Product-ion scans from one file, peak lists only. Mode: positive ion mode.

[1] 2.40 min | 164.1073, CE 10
strong (>30%): 164.1074
medium (5-30%): 147.0479
weak (<5%): 137.9839 119.9730 141.0256

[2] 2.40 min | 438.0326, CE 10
strong (>30%): 261.9999 378.0002 280.0105
medium (5-30%): 438.0328 261.0020

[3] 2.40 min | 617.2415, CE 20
strong (>30%): 189.0872 187.0715
medium (5-30%): 411.1512 429.1617 617.2420 383.1565 225.0873

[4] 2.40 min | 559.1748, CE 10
strong (>30%): 239.1002
medium (5-30%): 343.0638

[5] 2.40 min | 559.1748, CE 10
strong (>30%): 239.1003
weak (<5%): 343.0638

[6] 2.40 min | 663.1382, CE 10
strong (>30%): 343.0637

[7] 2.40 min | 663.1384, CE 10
strong (>30%): 343.0636

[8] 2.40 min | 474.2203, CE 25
strong (>30%): 112.0508
medium (5-30%): 258.1088

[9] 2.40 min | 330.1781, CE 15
strong (>30%): 114.0664
medium (5-30%): 227.0479

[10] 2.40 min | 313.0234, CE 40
strong (>30%): 224.9959 209.0010
medium (5-30%): 243.0065 181.9901 227.0116 242.0225 136.0395 132.9697 169.9902 116.9748

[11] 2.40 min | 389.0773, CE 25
strong (>30%): 255.0290 237.0184
medium (5-30%): 273.0396 84.9597

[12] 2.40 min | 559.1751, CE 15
strong (>30%): 239.1004
medium (5-30%): 343.0633

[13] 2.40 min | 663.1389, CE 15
strong (>30%): 343.0639

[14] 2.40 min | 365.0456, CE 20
strong (>30%): 365.0457
medium (5-30%): 337.0036 221.0033 189.0135 266.9977
weak (<5%): 248.9872 174.9915 189.0757 104.9926 259.2421

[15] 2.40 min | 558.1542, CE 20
strong (>30%): 314.0848
medium (5-30%): 558.1541 178.2279

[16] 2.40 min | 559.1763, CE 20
strong (>30%): 239.1008
medium (5-30%): 383.1313 315.0894 343.0644 314.0857
weak (<5%): 178.2269

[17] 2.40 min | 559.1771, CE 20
strong (>30%): 239.1003
medium (5-30%): 314.0846 315.0878 343.0649
weak (<5%): 383.1295

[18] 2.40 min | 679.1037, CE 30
strong (>30%): 299.0075 317.0181 271.0126 243.0176 256.9969
medium (5-30%): 327.0388 219.0176 345.0494 289.0232 261.0282

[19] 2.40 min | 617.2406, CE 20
strong (>30%): 189.0872 187.0715
medium (5-30%): 411.1517 429.1625 617.2421 178.2260 383.1568 300.1195 225.0873

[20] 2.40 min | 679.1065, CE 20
strong (>30%): 359.0295 299.0078 377.0395
medium (5-30%): 503.0733 317.0183 341.0188 327.0399 445.0313 345.0499 243.0186

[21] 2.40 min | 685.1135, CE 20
strong (>30%): 365.0466
medium (5-30%): 343.0645 365.0006

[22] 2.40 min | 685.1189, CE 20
strong (>30%): 365.0466
weak (<5%): 343.0650

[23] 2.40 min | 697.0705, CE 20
strong (>30%): 345.0117
medium (5-30%): 377.0016
weak (<5%): 343.0109

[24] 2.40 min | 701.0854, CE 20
strong (>30%): 525.0527 381.0117 399.0213
medium (5-30%): 557.0438 441.0325 413.0005 349.0048 453.0320 507.0439 427.0175

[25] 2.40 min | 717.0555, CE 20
strong (>30%): 364.9939 396.9839
medium (5-30%): 541.0266 343.0643 238.9622 292.9723 378.9735
weak (<5%): 294.9514 397.0110

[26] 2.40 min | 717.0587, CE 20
strong (>30%): 364.9937
medium (5-30%): 396.9839 541.0267 343.0648 292.9723
weak (<5%): 397.0110 365.0480 414.9894 167.0318 582.3158

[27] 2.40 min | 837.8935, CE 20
strong (>30%): 558.8863 74.0603
medium (5-30%): 531.9000 541.8838 430.9728

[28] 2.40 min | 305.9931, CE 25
strong (>30%): 263.9711 153.0662
medium (5-30%): 245.9608 136.0396 281.9818 171.9449 245.0213 227.9943 154.0695 117.9596

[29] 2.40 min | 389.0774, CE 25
strong (>30%): 255.0294 237.0188
medium (5-30%): 347.0369 273.0410 84.9600 229.0859 251.0149
weak (<5%): 211.0756 255.0651 329.0257

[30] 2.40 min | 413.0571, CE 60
strong (>30%): 251.0140
medium (5-30%): 233.0035 221.0034 224.9957 236.9985 135.0553 208.0082 243.0063
weak (<5%): 136.0393

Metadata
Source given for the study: Homo sapiens
Dataset: Recurrent unidentified spectra of human urine (consensus spectra)
